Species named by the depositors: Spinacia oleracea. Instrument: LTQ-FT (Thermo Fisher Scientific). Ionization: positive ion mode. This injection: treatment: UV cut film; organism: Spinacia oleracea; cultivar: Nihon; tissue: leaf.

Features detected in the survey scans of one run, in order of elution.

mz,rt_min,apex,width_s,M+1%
502.605,31.20,1.1e4,18,-
691.044,31.23,1.8e4,9,-
614.263,31.23,1.7e4,14,-
382.030,31.23,8.1e3,16,-
368.566,31.23,7.8e3,44,-
236.184,31.26,2.9e4,12,-
828.425,31.26,2.6e4,9,-
614.279,31.26,2.2e4,18,-
552.848,31.26,1.6e4,25,-
425.272,31.26,1.3e4,21,-
460.710,31.26,1.2e4,19,-
368.570,31.26,8.9e3,58,-
350.117,31.29,2.8e4,42,-
1002.955,31.29,1.4e4,12,-
1002.353,31.29,1.2e4,18,54
996.358,31.29,1.2e4,12,-
1002.555,31.29,1.1e4,17,-
1002.755,31.29,1.1e4,16,-
993.314,31.29,9.8e3,19,-
996.152,31.29,9.4e3,16,-
439.358,31.29,9.2e3,19,-
827.631,31.32,2.6e4,14,-
1240.696,31.32,2.2e4,19,163
614.273,31.32,1.7e4,16,-
496.476,31.32,1.1e4,16,-
394.902,31.32,1.1e4,46,-
378.030,31.32,8.2e3,104,-
496.577,31.32,8.0e3,14,-
827.967,31.35,1.6e4,18,-
992.912,31.35,1.6e4,16,-
827.465,31.35,1.5e4,21,161
309.998,31.35,1.4e4,26,-
921.403,31.35,1.2e4,35,-
1382.076,31.35,1.1e4,9,-
992.712,31.35,1.0e4,14,-
359.733,31.35,7.9e3,41,-
691.058,31.37,2.1e4,38,-
502.592,31.37,1.3e4,16,-
1240.445,31.37,1.0e4,19,-
645.293,31.40,2.0e4,7,39
661.288,31.40,1.7e4,12,-
394.891,31.40,1.1e4,25,-
425.266,31.40,1.1e4,16,-
827.298,31.43,7.8e3,19,138
691.087,31.46,1.9e4,12,-
614.301,31.46,1.7e4,9,-
552.871,31.46,1.5e4,7,-
789.810,31.46,1.4e4,11,-
394.910,31.46,1.2e4,14,-
425.288,31.46,1.2e4,7,-
502.610,31.46,1.1e4,12,-
921.440,31.46,1.0e4,11,-
460.728,31.46,1.0e4,12,-
1105.706,31.49,1.2e4,9,-
368.583,31.49,7.9e3,14,-
691.046,31.55,1.7e4,9,-
614.266,31.55,1.5e4,9,-
308.001,31.55,1.3e4,18,-
552.841,31.55,1.2e4,11,-
309.998,31.61,1.3e4,14,-
1382.084,31.61,1.0e4,14,-
691.064,31.64,1.9e4,30,-
552.852,31.64,1.7e4,21,-
789.781,31.64,1.5e4,16,-
502.596,31.64,1.2e4,14,-
394.898,31.64,1.0e4,9,-
425.275,31.64,9.3e3,14,-
541.282,31.67,2.4e4,67,-
609.266,31.67,1.7e4,1109,-
1105.685,31.67,1.1e4,35,-
614.290,31.70,1.8e4,7,-
502.603,31.70,1.2e4,7,-
460.719,31.70,9.7e3,20,-
731.294,31.76,2.4e4,7,35
747.289,31.76,1.5e4,11,52
308.001,31.76,1.4e4,20,-
614.246,31.79,1.0e4,18,-
502.581,31.79,1.0e4,20,-
394.884,31.79,8.9e3,22,-
649.344,31.82,1.7e4,7,29
350.117,31.88,2.6e4,16,-
236.184,31.88,2.4e4,16,-
691.071,31.91,1.4e4,9,-
614.257,31.94,1.7e4,20,-
691.035,31.97,1.7e4,14,-
552.833,31.97,1.4e4,16,-
789.750,31.97,1.3e4,12,-
309.998,31.97,1.1e4,16,-
1105.635,31.97,1.0e4,18,-
1382.028,31.97,1.0e4,32,-
921.371,31.97,9.8e3,18,-
425.260,31.97,9.0e3,18,-
394.878,31.97,8.5e3,11,-
460.697,31.97,8.4e3,11,-
460.703,32.03,1.0e4,41,-
713.173,32.06,8.9e3,9,-
394.878,32.06,7.8e3,13,-
309.998,32.09,1.3e4,13,-
691.058,32.12,1.6e4,12,-
789.778,32.12,1.5e4,46,-
